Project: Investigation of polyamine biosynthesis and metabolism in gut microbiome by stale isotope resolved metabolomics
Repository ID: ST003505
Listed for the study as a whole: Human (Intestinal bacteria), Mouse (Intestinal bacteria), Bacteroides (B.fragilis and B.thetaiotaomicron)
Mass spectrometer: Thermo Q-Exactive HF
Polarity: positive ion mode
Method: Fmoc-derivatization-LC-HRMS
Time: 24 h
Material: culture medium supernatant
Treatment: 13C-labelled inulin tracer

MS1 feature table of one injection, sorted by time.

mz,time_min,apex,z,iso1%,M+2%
111.0806,7.05,1.5e6,-,-,-
337.2003,7.05,8.0e5,1,25,-
135.0804,7.05,5.3e5,-,-,-
136.0214,7.06,1.8e6,-,-,-
329.2460,7.06,1.6e6,-,-,-
102.1280,7.06,1.4e6,-,-,-
383.1959,7.06,1.2e6,-,-,-
109.0650,7.06,6.5e5,-,-,-
371.2060,7.07,1.0e6,-,-,-
88.1125,7.07,1.0e6,-,-,-
130.1650,7.08,9.2e5,-,-,-
437.1338,7.08,6.2e5,1,30,-
87.0446,7.08,2.6e6,-,-,-
147.0803,7.09,1.1e6,-,-,-
236.1408,7.10,6.7e5,-,-,-
179.0853,7.10,2.7e6,-,-,-
81.0704,7.11,2.3e6,-,-,-
366.1129,7.11,1.1e6,1,20,-
87.0446,7.12,2.8e6,-,-,-
122.0635,7.12,1.4e6,1,6,7
148.0425,7.13,2.3e6,-,-,-
105.0371,7.14,6.4e5,-,-,-
355.1279,7.15,1.7e6,1,16,-
89.0602,7.15,2.7e6,-,-,-
130.1543,7.15,1.0e6,-,-,-
104.0497,7.16,2.4e6,-,-,-
116.0528,7.16,1.8e6,-,-,-
377.1102,7.16,8.9e5,-,-,-
400.1861,7.16,7.8e5,-,-,-
101.0964,7.16,1.5e6,-,-,-
149.0446,7.16,6.5e5,-,-,-
81.0704,7.17,2.1e6,-,-,-
100.0396,7.17,1.4e6,-,-,-
456.1888,7.18,1.2e6,-,-,-
149.0596,7.18,8.6e5,-,-,-
238.1182,7.18,6.7e5,-,-,-
88.0762,7.18,5.1e5,-,-,-
356.1380,7.19,1.0e6,-,-,-
135.1167,7.20,1.2e6,-,-,-
102.1280,7.22,1.3e6,-,-,-
281.0410,7.22,1.0e6,1,10,9
286.2737,7.22,9.7e5,1,20,-
285.2097,7.22,6.7e5,-,-,-
479.2647,7.22,5.5e5,1,43,-
283.2030,7.22,5.4e5,-,-,-
230.0520,7.22,5.4e5,-,-,-
136.0214,7.22,1.7e6,-,-,-
241.1332,7.22,1.3e6,1,18,-
266.1172,7.22,9.9e5,1,19,-
214.2526,7.22,5.5e5,-,-,-
226.0384,7.23,6.8e5,1,20,18
228.0452,7.23,5.1e5,1,27,-
104.0498,7.23,2.6e6,-,-,-
100.0841,7.23,5.9e5,-,-,-
205.1432,7.24,3.0e6,-,-,-
149.0447,7.24,5.8e5,-,-,-
80.0501,7.24,1.3e6,-,-,-
416.1546,7.25,1.6e6,-,-,-
195.0803,7.26,1.6e6,-,-,-
81.0704,7.27,2.3e6,-,-,-
358.1529,7.27,5.8e5,-,-,-
304.2842,7.28,7.8e5,-,-,-
247.1723,7.28,1.1e6,1,14,-
114.0915,7.30,2.9e6,-,-,-
89.0602,7.30,2.8e6,-,-,-
457.1864,7.30,1.9e6,1,29,-
136.0214,7.30,1.7e6,-,-,-
130.1540,7.30,1.2e6,-,-,-
135.1167,7.30,1.1e6,-,-,-
282.1598,7.30,6.2e5,-,-,-
247.0879,7.30,5.5e5,1,21,-
130.1550,7.31,1.1e6,-,-,-
102.0916,7.31,7.7e5,-,-,-
102.1280,7.31,1.4e6,-,-,-
88.1126,7.31,1.1e6,-,-,-
316.2842,7.32,1.2e6,1,23,-
290.1859,7.32,9.8e5,1,20,-
137.1323,7.32,8.5e5,-,-,-
87.0445,7.34,2.8e6,-,-,-
136.0214,7.34,1.6e6,-,-,-
80.0500,7.35,1.3e6,-,-,-
104.0498,7.36,2.6e6,-,-,-
137.0596,7.36,6.2e5,-,-,-
193.0646,7.36,5.8e5,1,15,-
81.0704,7.37,2.2e6,-,-,-
102.1280,7.37,1.3e6,-,-,-
108.0527,7.37,1.0e6,-,-,-
88.1125,7.38,1.0e6,-,-,-
163.0752,7.38,6.4e5,-,-,-
149.0447,7.38,5.3e5,-,-,-
226.1798,7.39,2.2e6,-,-,-
247.1777,7.39,1.0e6,-,-,-
343.2950,7.39,1.7e6,1,21,-
208.1694,7.40,1.8e6,1,12,-
80.0500,7.40,1.3e6,-,-,-
116.0528,7.40,1.8e6,-,-,-
270.2536,7.40,9.6e5,1,12,-
144.0807,7.41,5.0e5,-,-,-
85.0653,7.42,1.0e6,-,-,-
522.1866,7.42,8.3e5,-,-,-
448.2226,7.42,2.0e6,1,28,8
136.0214,7.42,1.7e6,-,-,-
118.0653,7.42,1.3e6,1,6,-
246.0017,7.42,9.2e5,1,29,21
114.0915,7.43,2.9e6,-,-,-
150.0266,7.43,1.6e6,-,-,-
104.0498,7.44,2.6e6,-,-,-
167.0342,7.44,7.8e5,-,-,-
223.0961,7.44,6.0e5,1,19,-
89.0601,7.44,2.8e6,-,-,-
91.0394,7.44,1.7e6,-,-,-
80.0500,7.44,1.3e6,-,-,-
102.1280,7.44,1.2e6,-,-,-
397.2117,7.45,8.4e5,-,-,-
130.1540,7.46,1.2e6,-,-,-
266.1172,7.46,1.1e6,1,20,-
87.0809,7.46,8.5e5,-,-,-
225.0543,7.46,6.8e5,-,-,-
500.3787,7.46,5.4e5,1,29,-
104.0497,7.47,2.5e6,-,-,-
81.0704,7.48,2.2e6,-,-,-
149.0447,7.48,6.3e5,-,-,-
98.5124,7.48,5.4e5,-,-,-
80.0500,7.48,1.4e6,-,-,-
102.1280,7.49,1.3e6,-,-,-
95.0859,7.49,7.0e5,1,13,-
250.1773,7.50,5.7e5,-,-,-
272.2215,7.51,9.1e5,1,23,-
116.0528,7.52,1.9e6,1,5,-
85.0653,7.52,9.7e5,-,-,-
132.1655,7.52,6.1e5,-,-,-
136.0214,7.52,1.8e6,-,-,-
193.1585,7.52,1.2e6,-,-,-
211.1689,7.52,8.6e5,1,17,-
282.1597,7.53,2.2e6,1,27,-
80.0500,7.53,1.4e6,-,-,-
175.1480,7.53,1.0e6,1,15,-
285.1697,7.53,8.6e5,-,-,-
284.1664,7.53,7.7e5,-,-,-
136.0214,7.54,1.6e6,-,-,-
130.1547,7.55,1.2e6,-,-,-
135.1166,7.55,1.1e6,-,-,-
139.1116,7.55,1.6e6,-,-,-
115.1119,7.55,1.1e6,1,9,-
83.0860,7.56,6.7e5,-,-,-
114.0915,7.56,2.7e6,-,-,-
80.0500,7.56,1.4e6,-,-,-
382.2118,7.56,7.9e5,1,28,-
279.0929,7.57,6.6e5,1,23,-
115.0867,7.57,6.2e5,-,-,-
302.3048,7.58,3.0e6,1,20,-
78.0192,7.58,2.4e6,-,-,-
359.1359,7.58,1.9e6,1,24,-
130.1631,7.58,1.1e6,-,-,-
338.1575,7.58,1.6e6,-,-,-
159.0762,7.59,8.4e5,-,-,-
101.0236,7.59,1.2e6,-,-,-
177.0908,7.59,5.2e5,-,-,-
316.3204,7.60,1.3e6,-,-,-
130.1540,7.61,1.1e6,-,-,-
131.1560,7.61,7.5e5,-,-,-
149.0447,7.61,7.1e5,-,-,-
258.2787,7.63,8.1e5,-,-,-
319.1897,7.63,5.0e5,-,-,-
395.0714,7.63,1.1e6,-,-,-
179.1028,7.63,1.0e6,-,-,-
380.0999,7.63,1.0e6,-,-,-
180.1010,7.63,7.9e5,-,-,-
337.2003,7.63,7.5e5,-,-,-
179.1109,7.63,7.3e5,-,-,-
97.0652,7.63,5.7e5,-,-,-
387.1543,7.64,2.3e6,1,21,-
257.0996,7.64,1.5e6,-,-,-
91.9869,7.64,1.3e6,-,-,-
180.0966,7.64,1.4e6,-,-,-
713.2230,7.64,1.3e6,-,-,-
611.2014,7.64,9.9e5,1,32,-
139.0531,7.64,5.3e5,-,-,-
176.0616,7.65,9.2e5,-,-,-
553.1402,7.65,7.5e5,-,-,-
728.2437,7.66,2.6e6,1,50,-
177.0699,7.66,1.8e6,-,-,-
152.0614,7.66,7.0e5,-,-,-
79.0224,7.66,5.9e5,-,-,-
130.1224,7.66,5.1e5,-,-,-
180.0802,7.67,1.5e6,-,-,-
160.0238,7.67,1.4e6,-,-,-
195.0801,7.68,2.7e6,1,18,-
294.1120,7.68,2.5e6,-,-,-
447.3462,7.68,1.1e6,-,-,-
89.0272,7.68,7.2e5,-,-,-
179.1500,7.69,2.9e6,1,17,-
104.0497,7.69,2.2e6,-,-,-
167.0852,7.69,8.9e5,-,-,-
356.2945,7.69,5.5e5,-,-,-
180.0819,7.70,1.0e6,-,-,-
149.0447,7.70,8.3e5,-,-,-
243.1487,7.70,7.4e5,-,-,-
178.0262,7.70,6.7e5,-,-,-
153.0908,7.71,9.0e5,-,-,-
356.1308,7.71,8.2e5,-,-,-
356.0941,7.71,1.5e6,-,-,-
445.1599,7.71,7.6e5,-,-,-
178.8212,7.71,6.0e5,-,-,-
180.1014,7.72,2.3e6,1,11,-
130.1543,7.72,1.0e6,-,-,-
667.2272,7.72,6.6e5,-,-,-
179.0206,7.72,2.3e6,-,-,-
135.0480,7.72,1.1e6,-,-,-
552.6381,7.72,9.6e5,-,-,-
91.9869,7.72,7.1e5,-,-,-
127.0753,7.72,5.1e5,-,-,-
355.2107,7.73,1.3e6,1,29,-
207.1225,7.74,2.4e6,-,-,-
171.1015,7.74,1.3e6,-,-,-
87.0809,7.74,8.3e5,-,-,-
450.2382,7.74,7.0e5,1,30,-
130.1542,7.75,1.2e6,-,-,-
253.0856,7.75,7.6e5,-,-,-
133.1011,7.75,7.1e5,-,-,-
88.0761,7.75,5.0e5,-,-,-
268.1327,7.75,1.6e6,1,20,-
108.0527,7.75,1.1e6,-,-,-
98.0240,7.75,9.8e5,-,-,-
189.1120,7.76,1.0e6,-,-,-
182.0680,7.76,6.3e5,-,-,-
400.2688,7.76,5.0e5,-,-,-
209.0959,7.76,1.8e6,1,25,-
314.1287,7.76,7.2e5,-,-,-
179.1506,7.77,9.3e5,-,-,-
137.0596,7.77,6.2e5,-,-,-
117.0912,7.78,5.1e5,-,-,-
733.1995,7.78,1.9e6,1,42,13
179.0789,7.78,1.8e6,-,-,-
130.1543,7.78,1.2e6,-,-,-
118.0863,7.78,9.3e5,-,-,-
224.1277,7.78,7.5e5,-,-,-
149.0960,7.78,5.9e5,-,-,-
377.1926,7.78,5.3e5,-,-,-
224.0625,7.79,5.5e5,-,-,-
81.0704,7.80,2.0e6,-,-,-
130.1543,7.80,1.1e6,-,-,-
179.0201,7.80,5.0e5,-,-,-
357.1801,7.81,2.1e6,1,28,-
80.0500,7.81,1.4e6,-,-,-
102.1280,7.82,1.5e6,-,-,-
225.1958,7.82,6.4e5,1,16,-
104.0498,7.83,2.4e6,-,-,-
79.0548,7.83,1.9e6,1,8,-
136.0214,7.83,1.8e6,-,-,-
355.1922,7.83,1.0e6,-,-,-
159.0650,7.83,6.8e5,-,-,-
83.0861,7.83,6.4e5,-,-,-
130.1541,7.83,1.4e6,-,-,-
214.0893,7.83,1.3e6,-,-,-
355.0692,7.83,5.2e5,-,-,-
104.0497,7.84,2.2e6,1,9,-
316.3205,7.85,1.4e6,-,-,-
81.0704,7.86,2.2e6,-,-,-
120.0656,7.87,1.4e6,1,8,6
136.0214,7.87,1.7e6,1,10,-
300.0605,7.87,6.2e5,-,-,-
254.1535,7.87,5.3e5,-,-,-
116.0528,7.88,1.9e6,1,9,-
76.0763,7.88,7.1e5,-,-,-
343.2012,7.88,7.4e5,1,30,17
100.0760,7.88,6.3e5,-,-,-
300.2166,7.89,2.4e6,1,19,-
130.1542,7.89,1.2e6,-,-,-
95.0859,7.89,6.1e5,-,-,-
149.1323,7.89,5.3e5,-,-,-
114.0915,7.90,2.9e6,-,-,-
81.0704,7.90,2.0e6,-,-,-
195.1378,7.90,3.0e6,1,12,-
172.1694,7.91,3.0e6,1,12,-
240.0541,7.91,8.7e5,-,-,-
151.1480,7.91,8.5e5,-,-,-
277.1406,7.91,9.8e5,-,-,-
104.0497,7.92,1.9e6,-,-,-
109.1014,7.92,7.0e5,-,-,-
125.0961,7.93,5.3e5,-,-,-
102.1280,7.94,1.5e6,-,-,-
89.0601,7.94,2.8e6,-,-,-
375.1773,7.94,7.7e5,1,22,-
372.1006,7.94,7.1e5,-,-,-
302.2684,7.94,6.7e5,-,-,-
136.0214,7.95,2.0e6,-,-,-
353.1953,7.96,5.9e5,-,-,-
95.0859,7.96,6.6e5,-,-,-
81.0704,7.97,2.4e6,-,-,-
240.1014,7.97,2.0e6,1,17,-
129.1274,7.97,7.7e5,-,-,-
97.1015,7.97,5.2e5,-,-,-
257.1280,7.98,2.5e6,-,-,-
79.0548,7.98,1.7e6,1,13,-
130.1539,7.98,1.3e6,-,-,-
295.2871,7.98,1.1e6,-,-,-
172.1162,7.98,6.1e5,-,-,-
129.1022,7.99,1.0e6,-,-,-
388.1092,7.99,8.5e5,-,-,-
145.1334,7.99,8.1e5,-,-,-
171.1126,8.00,3.0e6,-,-,-
147.1401,8.00,8.0e5,-,-,-
180.0810,8.00,5.8e5,-,-,-
130.1988,8.00,5.4e5,-,-,-
104.0497,8.00,2.5e6,-,-,-
214.1222,8.00,2.0e6,-,-,-
179.0194,8.00,9.9e5,-,-,-
371.2146,8.00,6.4e5,1,41,-
85.0653,8.01,1.0e6,-,-,-
137.1323,8.01,9.0e5,-,-,-
365.1953,8.01,7.2e5,1,26,-
87.0445,8.02,8.0e5,-,-,-
179.1033,8.02,5.5e5,-,-,-
414.2654,8.02,6.1e5,-,-,-
405.1877,8.03,1.9e6,-,-,-
179.1511,8.03,9.1e5,-,-,-
135.0804,8.03,6.6e5,-,-,-
130.1542,8.03,1.3e6,-,-,-
130.1542,8.03,1.3e6,-,-,-
400.2325,8.03,9.3e5,1,21,-
373.3030,8.03,7.4e5,1,18,-
89.0602,8.04,2.6e6,-,-,-
320.0888,8.04,1.2e6,-,-,-
135.1167,8.04,1.0e6,-,-,-
133.1010,8.04,5.3e5,-,-,-
305.2470,8.05,7.4e5,-,-,-
315.1334,8.06,2.9e6,-,-,-
217.1067,8.06,1.4e6,1,10,-
383.2058,8.06,8.0e5,1,26,-
153.0908,8.06,5.4e5,-,-,-
120.0292,8.06,1.3e6,-,-,-
108.0527,8.06,9.8e5,-,-,-
182.0680,8.07,5.4e5,-,-,-
316.1369,8.07,5.7e5,-,-,-
80.0500,8.08,1.3e6,-,-,-
88.1125,8.08,1.3e6,-,-,-
102.0916,8.08,7.6e5,-,-,-
343.1648,8.08,6.9e5,1,28,-
89.0602,8.09,2.5e6,-,-,-
116.0528,8.10,1.6e6,-,-,-
101.0964,8.10,1.5e6,-,-,-
104.0498,8.10,1.8e6,-,-,-
193.1011,8.11,1.5e6,1,17,-
81.0704,8.12,2.1e6,-,-,-
113.0963,8.12,5.8e5,-,-,-
114.0915,8.13,2.9e6,-,-,-
391.2836,8.14,1.9e6,-,-,-
81.0704,8.15,2.2e6,-,-,-
116.0528,8.15,1.8e6,1,5,-
102.1280,8.15,1.5e6,-,-,-
89.0602,8.15,2.4e6,-,-,-
412.3203,8.15,9.6e5,-,-,-
81.0705,8.16,1.8e6,-,-,-
392.2871,8.16,5.4e5,-,-,-
80.0500,8.18,1.4e6,-,-,-
130.1989,8.18,5.4e5,1,6,-
104.0497,8.19,2.7e6,-,-,-
219.0948,8.19,5.2e5,1,18,-
89.0602,8.19,2.5e6,-,-,-
401.1701,8.19,6.0e5,1,23,-
130.1540,8.20,1.5e6,-,-,-
130.1189,8.20,5.3e5,1,6,-
136.0214,8.20,1.8e6,-,-,-
89.0602,8.22,2.5e6,-,-,-
80.0500,8.23,1.3e6,-,-,-
88.1125,8.23,1.2e6,-,-,-
304.2015,8.24,5.2e5,1,19,-
102.1280,8.25,1.6e6,-,-,-
114.0915,8.26,2.8e6,-,-,-
80.0500,8.27,1.3e6,-,-,-
136.0214,8.27,1.7e6,-,-,-
213.0463,8.27,1.2e6,1,23,30
172.1693,8.27,1.1e6,1,14,-
104.0497,8.28,2.3e6,-,-,-
102.1280,8.28,1.4e6,-,-,-
277.1795,8.28,7.7e5,-,-,-
89.0602,8.29,2.5e6,-,-,-
130.1990,8.29,5.3e5,1,7,-
79.0549,8.30,1.5e6,-,-,-
87.0445,8.30,6.4e5,-,-,-
104.0497,8.31,2.2e6,1,9,-
81.0704,8.31,2.1e6,-,-,-
161.0959,8.31,6.3e5,-,-,-
139.1116,8.31,1.5e6,-,-,-
102.1280,8.32,1.5e6,-,-,-
291.2678,8.32,7.2e5,1,24,-
179.1064,8.32,7.1e5,-,-,-
240.1378,8.32,5.3e5,1,19,-
130.1545,8.34,1.5e6,-,-,-
150.0266,8.35,1.3e6,-,-,-
130.1990,8.35,5.2e5,-,-,-
102.1280,8.36,1.6e6,-,-,-
177.0544,8.37,2.0e6,-,-,-
115.1119,8.37,1.0e6,-,-,-
149.0447,8.37,6.1e5,-,-,-
114.0915,8.39,2.8e6,-,-,-
102.1280,8.39,1.4e6,-,-,-
235.1176,8.39,1.0e6,1,7,-
85.0653,8.39,8.8e5,-,-,-
